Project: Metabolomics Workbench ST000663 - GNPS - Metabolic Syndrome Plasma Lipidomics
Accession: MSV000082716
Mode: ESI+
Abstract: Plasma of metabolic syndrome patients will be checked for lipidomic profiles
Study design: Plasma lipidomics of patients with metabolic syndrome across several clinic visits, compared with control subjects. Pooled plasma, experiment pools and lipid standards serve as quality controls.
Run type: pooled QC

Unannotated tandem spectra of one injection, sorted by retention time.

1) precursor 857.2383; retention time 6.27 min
449.117 (100), 431.087 (57), 451.114 (33), 374.107 (30), 447.122 (25), 433.086 (25), 375.095 (23), 358.065 (15), 283.043 (7), 184.068 (5)

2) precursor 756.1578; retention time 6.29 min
184.072 (100), 124.999 (6), 185.076 (6), 86.097 (4), 166.063 (3), 737.607 (2), 554.526 (2)

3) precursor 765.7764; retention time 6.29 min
624.504 (100), 580.535 (21), 623.501 (6), 579.533 (2)

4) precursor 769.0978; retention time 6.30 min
760.572 (100), 759.568 (86), 761.575 (59), 184.072 (46), 758.563 (36), 762.577 (10), 579.532 (8), 185.076 (7), 186.077 (4), 624.502 (2)

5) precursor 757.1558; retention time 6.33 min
184.073 (100), 185.075 (8), 124.999 (3), 496.355 (1), 86.098 (1)

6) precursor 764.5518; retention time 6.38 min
579.534 (100), 623.501 (44), 184.073 (1), 340.292 (1), 253.251 (1), 327.282 (1)

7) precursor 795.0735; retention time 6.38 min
785.585 (100), 786.589 (93), 184.073 (57), 787.590 (49), 784.579 (42), 185.078 (12), 780.558 (7), 788.614 (7), 186.075 (5), 782.567 (5)

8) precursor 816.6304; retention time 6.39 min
758.563 (100), 184.075 (49), 808.578 (22), 504.351 (10), 807.551 (7), 601.513 (6), 674.957 (6), 806.566 (4), 784.578 (3), 758.619 (3)

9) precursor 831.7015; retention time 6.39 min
184.073 (100), 648.505 (82), 772.502 (67), 772.480 (62), 828.899 (25), 626.517 (17), 811.600 (17), 808.836 (13), 786.566 (13), 784.554 (13)

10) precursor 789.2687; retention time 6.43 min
184.073 (100), 186.077 (51), 785.583 (35), 185.073 (33), 784.573 (23), 759.569 (17), 774.572 (12), 758.566 (11), 187.086 (10), 775.603 (9)

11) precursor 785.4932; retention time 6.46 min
184.072 (100), 185.075 (29), 783.062 (9), 124.999 (6), 86.097 (3), 497.340 (1), 496.338 (1)

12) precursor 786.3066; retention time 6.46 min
184.072 (100), 185.075 (23), 186.076 (5), 124.999 (4), 784.059 (2), 86.097 (2), 783.078 (1)
